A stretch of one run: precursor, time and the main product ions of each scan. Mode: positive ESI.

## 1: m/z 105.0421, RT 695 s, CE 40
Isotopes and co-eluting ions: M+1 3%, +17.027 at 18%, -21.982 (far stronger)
big peaks [> 30 %]: 58.065; 60.958; 64.016; 105.045
mid-size peaks [10–30 %]: 92.075
small peaks [≤ 10 %]: 66.887

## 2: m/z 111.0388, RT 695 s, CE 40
big peaks [> 30 %]: 87.004; 88.004; 96.009; 97.009
mid-size peaks [10–30 %]: 89.002; 92.076; 98.007; 106.015
small peaks [≤ 10 %]: 72.937; 78.999; 108.958

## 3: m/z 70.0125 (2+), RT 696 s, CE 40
big peaks [> 30 %]: 62.511

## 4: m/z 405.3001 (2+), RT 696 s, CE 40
big peaks [> 30 %]: 57.070; 59.049; 89.060
mid-size peaks [10–30 %]: 101.096; 112.153; 127.740; 139.840; 233.808; 373.358; 446.450; 453.430
small peaks [≤ 10 %]: 62.857; 83.571; 84.892; 101.706; 115.727; 150.258; 151.326

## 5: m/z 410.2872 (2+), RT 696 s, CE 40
big peaks [> 30 %]: 57.070; 59.049; 68.878; 89.060; 104.953; 128.447; 202.951; 249.558; 339.035; 369.192; 704.635

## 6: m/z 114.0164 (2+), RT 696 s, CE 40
big peaks [> 30 %]: 71.029; 80.035
mid-size peaks [10–30 %]: 82.537
small peaks [≤ 10 %]: 50.516; 55.055; 59.521; 62.024; 68.526; 71.530; 73.065; 74.060; 80.535; 90.001; 91.001; 91.543; 99.006; 100.024; 118.035

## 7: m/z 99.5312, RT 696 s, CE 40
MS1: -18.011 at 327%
big peaks [> 30 %]: 57.045; 72.045; 83.013

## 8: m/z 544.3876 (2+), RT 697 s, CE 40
big peaks [> 30 %]: 89.060; 184.073
mid-size peaks [10–30 %]: 86.096; 87.044; 101.096; 125.000; 133.086; 142.123; 145.122
small peaks [≤ 10 %]: 90.063; 98.984; 103.075; 147.101; 189.148; 364.406; 412.846; 426.924; 556.570; 946.703; 1019.132

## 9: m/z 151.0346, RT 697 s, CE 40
big peaks [> 30 %]: 88.004; 97.010
mid-size peaks [10–30 %]: 95.049; 106.015; 115.964; 133.974
small peaks [≤ 10 %]: 65.918; 68.952; 72.071; 78.999; 81.070; 87.004; 91.054; 100.024; 105.003; 111.020; 116.972; 118.035; 123.044; 128.019; 138.980

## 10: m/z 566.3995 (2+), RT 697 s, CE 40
big peaks [> 30 %]: 89.060
mid-size peaks [10–30 %]: 133.085
small peaks [≤ 10 %]: 87.044; 99.268; 100.379; 101.096; 103.509; 142.265; 145.122; 189.149; 191.128; 203.164; 577.359

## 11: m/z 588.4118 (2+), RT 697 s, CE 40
big peaks [> 30 %]: 89.060
mid-size peaks [10–30 %]: 87.044; 92.076; 101.096; 118.535; 133.086; 147.101; 177.112; 198.181; 307.877; 443.495; 543.394; 719.176; 906.712

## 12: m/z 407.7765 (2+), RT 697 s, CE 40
big peaks [> 30 %]: 59.050; 109.297; 180.549; 212.992; 221.463; 224.971; 335.000

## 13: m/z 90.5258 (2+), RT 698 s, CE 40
big peaks [> 30 %]: 52.563; 58.961; 71.096; 71.120; 92.083; 123.392; 174.571

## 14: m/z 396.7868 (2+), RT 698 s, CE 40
big peaks [> 30 %]: 59.049; 60.559; 120.125; 126.280; 143.052; 171.323; 182.381; 269.512; 293.162; 518.855

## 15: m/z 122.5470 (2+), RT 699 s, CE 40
big peaks [> 30 %]: 56.965; 67.510; 76.515; 79.018; 88.023
small peaks [≤ 10 %]: 58.505; 70.013; 79.520; 85.521; 88.525; 90.526; 97.029; 99.531

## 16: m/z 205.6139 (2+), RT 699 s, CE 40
big peaks [> 30 %]: 56.965; 107.060; 185.101; 194.107
mid-size peaks [10–30 %]: 64.931; 74.379; 83.242; 104.172; 142.422; 236.639

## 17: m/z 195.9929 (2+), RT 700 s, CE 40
big peaks [> 30 %]: 72.937; 103.956; 113.964; 131.974; 149.961; 155.975
mid-size peaks [10–30 %]: 51.940; 64.425; 67.935; 83.218; 85.946; 88.376; 90.947; 92.077; 97.701; 102.948; 119.951; 125.964; 143.975; 144.983; 167.970; 225.317; 241.935; 276.083; 354.533

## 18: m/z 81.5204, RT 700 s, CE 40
big peaks [> 30 %]: 54.034; 63.966; 67.510; 69.615; 74.439

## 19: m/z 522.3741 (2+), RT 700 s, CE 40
big peaks [> 30 %]: 89.060
mid-size peaks [10–30 %]: 87.044; 133.085; 145.122; 184.073
small peaks [≤ 10 %]: 73.028; 75.369; 86.097; 90.366; 101.097; 103.075; 104.836; 147.102; 159.138; 160.261; 177.113; 191.128; 356.248

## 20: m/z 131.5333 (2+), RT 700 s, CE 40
big peaks [> 30 %]: 88.004; 97.010
mid-size peaks [10–30 %]: 87.004; 89.002; 98.007; 99.512; 106.015; 108.518; 115.964; 133.974
small peaks [≤ 10 %]: 56.965; 57.935; 76.496; 76.515; 78.999; 85.520; 96.009; 97.512; 100.510; 107.012; 109.515; 111.020; 113.964; 116.972; 117.959; 118.967; 135.970; 138.980

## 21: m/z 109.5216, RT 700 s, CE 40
big peaks [> 30 %]: 87.004
mid-size peaks [10–30 %]: 96.009
small peaks [≤ 10 %]: 71.940; 72.937; 74.998; 77.999; 84.003; 86.006; 90.948; 98.014

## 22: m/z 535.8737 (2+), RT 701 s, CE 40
big peaks [> 30 %]: 89.060
mid-size peaks [10–30 %]: 87.044; 87.775; 133.086; 204.586; 249.006; 345.765; 353.893; 599.115

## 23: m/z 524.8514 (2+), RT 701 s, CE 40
big peaks [> 30 %]: 89.060
mid-size peaks [10–30 %]: 77.333; 83.148; 87.044; 90.001; 97.152; 123.753; 154.955; 156.979; 177.761; 185.483; 189.765; 384.137; 479.981; 682.449; 727.442; 754.102; 783.110

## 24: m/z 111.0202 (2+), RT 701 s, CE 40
big peaks [> 30 %]: 87.004; 88.004; 97.010; 115.964
mid-size peaks [10–30 %]: 89.002; 96.009; 98.007; 99.512; 106.015; 113.963; 116.972; 131.974; 133.974
small peaks [≤ 10 %]: 55.658; 56.965; 58.553; 69.279; 72.342; 77.013; 78.999; 85.521; 88.503; 92.077; 96.155; 98.512; 117.960; 125.252; 213.436

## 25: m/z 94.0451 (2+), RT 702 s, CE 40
big peaks [> 30 %]: 71.029; 80.034
mid-size peaks [10–30 %]: 59.521; 68.527; 71.530; 82.537
small peaks [≤ 10 %]: 50.516; 58.998; 60.022; 62.024; 69.027; 72.028; 77.008; 80.535; 81.033; 89.040; 91.542; 100.024; 118.035

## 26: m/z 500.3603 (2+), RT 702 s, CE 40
big peaks [> 30 %]: 89.060
mid-size peaks [10–30 %]: 101.096; 133.086; 145.122
small peaks [≤ 10 %]: 73.029; 73.065; 75.882; 78.500; 87.044; 90.063; 103.076; 107.070; 109.074; 138.125; 139.511; 147.102; 159.137; 162.213; 189.149; 198.387; 204.603; 236.923; 251.907; 284.570; 314.031; 332.856

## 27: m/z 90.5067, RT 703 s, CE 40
big peaks [> 30 %]: 52.697; 55.472; 56.321; 56.965; 63.074; 88.372

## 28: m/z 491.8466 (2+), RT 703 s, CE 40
big peaks [> 30 %]: 89.059; 133.086
mid-size peaks [10–30 %]: 73.065; 87.044; 103.076; 134.396; 147.101; 297.461; 395.339; 919.620
small peaks [≤ 10 %]: 78.094; 105.248; 145.597; 149.985; 470.374

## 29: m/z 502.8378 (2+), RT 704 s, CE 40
big peaks [> 30 %]: 71.582; 81.627; 89.060; 93.070; 103.341; 105.070; 361.272; 452.989; 475.436; 500.250; 597.831

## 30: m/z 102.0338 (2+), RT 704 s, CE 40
big peaks [> 30 %]: 56.965; 60.045
mid-size peaks [10–30 %]: 59.061; 61.040; 67.510; 76.515; 79.018; 88.023
small peaks [≤ 10 %]: 55.199; 57.229; 58.361; 58.505; 61.048; 65.191; 70.012; 82.971; 85.521; 88.968; 92.083; 97.028; 98.173; 104.248; 150.167; 167.516; 170.122; 174.690

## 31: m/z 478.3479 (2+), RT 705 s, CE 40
big peaks [> 30 %]: 89.060
mid-size peaks [10–30 %]: 87.044; 101.096; 133.086
small peaks [≤ 10 %]: 68.217; 68.786; 69.989; 73.028; 83.086; 84.118; 85.065; 97.656; 98.648; 101.059; 103.075; 113.867; 128.851; 145.122; 156.183; 159.138; 166.766; 177.113; 189.149; 203.164; 241.759; 640.767; 733.566

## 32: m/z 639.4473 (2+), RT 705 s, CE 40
big peaks [> 30 %]: 89.060; 133.086
small peaks [≤ 10 %]: 93.469; 101.096; 103.075; 107.427; 140.818; 145.123; 203.164; 211.389; 217.402; 338.316; 354.854; 410.933; 1025.108

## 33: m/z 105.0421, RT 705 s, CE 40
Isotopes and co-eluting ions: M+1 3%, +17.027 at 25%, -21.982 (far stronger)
big peaks [> 30 %]: 58.065; 60.958; 64.016; 105.045
mid-size peaks [10–30 %]: 90.020

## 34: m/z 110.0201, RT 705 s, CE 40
big peaks [> 30 %]: 87.004; 96.009
mid-size peaks [10–30 %]: 88.004; 97.010
small peaks [≤ 10 %]: 71.940; 72.937; 74.997; 77.999; 84.003; 86.006; 90.947; 93.008; 98.013; 106.015

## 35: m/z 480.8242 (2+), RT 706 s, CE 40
big peaks [> 30 %]: 89.060
mid-size peaks [10–30 %]: 66.930; 72.456; 73.028; 76.219; 210.077; 231.969; 269.645; 639.391; 785.486; 873.328

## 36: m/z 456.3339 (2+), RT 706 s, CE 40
big peaks [> 30 %]: 89.060
mid-size peaks [10–30 %]: 87.044; 101.096; 133.086; 145.123
small peaks [≤ 10 %]: 66.299; 69.852; 73.029; 73.065; 75.264; 82.772; 103.075; 107.071; 109.099; 138.826; 159.138; 163.698; 177.112; 203.164; 244.170; 308.136; 442.910; 472.939; 502.927; 520.794; 827.093

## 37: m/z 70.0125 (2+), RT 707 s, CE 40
big peaks [> 30 %]: 69.045
mid-size peaks [10–30 %]: 70.065
small peaks [≤ 10 %]: 70.029; 70.040; 70.048

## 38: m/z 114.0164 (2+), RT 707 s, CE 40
big peaks [> 30 %]: 71.029; 80.034
mid-size peaks [10–30 %]: 59.521; 82.537
small peaks [≤ 10 %]: 50.516; 62.024; 68.527; 69.034; 69.070; 71.530; 74.060; 80.535; 89.040; 90.001; 91.001; 91.543; 91.999; 94.045; 99.006; 100.006; 100.024; 118.035; 119.958; 121.966

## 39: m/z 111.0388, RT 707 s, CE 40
big peaks [> 30 %]: 87.004; 88.004; 97.009
mid-size peaks [10–30 %]: 89.002; 96.009; 98.007
small peaks [≤ 10 %]: 56.965; 70.940; 72.937; 106.015

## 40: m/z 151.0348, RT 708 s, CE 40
big peaks [> 30 %]: 88.004; 97.010
mid-size peaks [10–30 %]: 87.004; 106.015; 115.964; 133.975
small peaks [≤ 10 %]: 56.965; 57.935; 63.932; 78.999; 86.993; 86.999; 91.054; 93.070; 95.049; 100.024; 105.003; 111.020; 116.972; 118.035; 123.045; 138.980

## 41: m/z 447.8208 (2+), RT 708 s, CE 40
big peaks [> 30 %]: 89.060
mid-size peaks [10–30 %]: 74.327; 84.849; 101.096; 103.075; 120.846; 127.413; 145.123; 222.889; 802.101
small peaks [≤ 10 %]: 81.965; 90.691; 91.227; 108.745

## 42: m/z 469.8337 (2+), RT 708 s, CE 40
big peaks [> 30 %]: 89.060
mid-size peaks [10–30 %]: 67.488; 78.079; 112.721; 115.112; 133.086; 143.400; 145.059; 147.101; 173.154; 393.326; 625.610; 674.776; 730.400
small peaks [≤ 10 %]: 67.154

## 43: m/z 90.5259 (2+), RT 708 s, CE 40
big peaks [> 30 %]: 51.550; 71.666; 85.520; 95.035; 113.269; 175.210

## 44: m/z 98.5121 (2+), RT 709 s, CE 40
big peaks [> 30 %]: 57.045
mid-size peaks [10–30 %]: 56.050; 56.965; 57.053; 72.044
small peaks [≤ 10 %]: 69.672; 71.060; 77.029; 81.449; 82.985; 85.039; 102.930; 108.653

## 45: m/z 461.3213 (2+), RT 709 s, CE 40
big peaks [> 30 %]: 89.060
mid-size peaks [10–30 %]: 73.150; 87.044; 103.321; 139.761; 185.685; 204.238; 229.694; 275.963; 400.124

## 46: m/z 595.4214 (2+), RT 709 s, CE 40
big peaks [> 30 %]: 89.060
mid-size peaks [10–30 %]: 87.044; 101.096; 133.086; 145.122
small peaks [≤ 10 %]: 83.086; 89.279; 92.168; 101.060; 103.075; 103.859; 111.429; 112.640; 117.129; 147.101; 159.138; 177.112; 203.164; 479.633; 731.089

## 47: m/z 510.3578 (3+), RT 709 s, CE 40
big peaks [> 30 %]: 133.086; 145.123; 148.313; 217.954; 302.601; 739.260; 821.975; 893.386

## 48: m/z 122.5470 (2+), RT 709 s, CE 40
big peaks [> 30 %]: 56.965; 67.510; 76.515; 79.018; 88.023
small peaks [≤ 10 %]: 58.505; 70.013; 74.975; 79.520; 85.521; 88.525; 90.526; 97.029; 99.531

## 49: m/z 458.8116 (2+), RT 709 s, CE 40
big peaks [> 30 %]: 89.060; 174.572; 278.761; 328.639; 426.330; 450.958; 461.615; 741.458; 785.492; 813.667; 857.320

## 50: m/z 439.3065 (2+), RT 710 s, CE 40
big peaks [> 30 %]: 89.060
mid-size peaks [10–30 %]: 64.315; 71.141; 77.943; 80.638; 88.979; 96.239; 102.288; 137.846; 212.939; 306.033; 393.822

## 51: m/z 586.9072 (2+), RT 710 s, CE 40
big peaks [> 30 %]: 89.060
mid-size peaks [10–30 %]: 87.044; 103.075; 133.086; 139.748; 145.123; 415.084; 437.089; 446.279; 962.401
small peaks [≤ 10 %]: 131.108; 217.599; 298.985

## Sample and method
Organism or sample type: Canis lupus familiaris
Acquired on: Thermo Q Exactive Orbitrap
Material: serum
Sample: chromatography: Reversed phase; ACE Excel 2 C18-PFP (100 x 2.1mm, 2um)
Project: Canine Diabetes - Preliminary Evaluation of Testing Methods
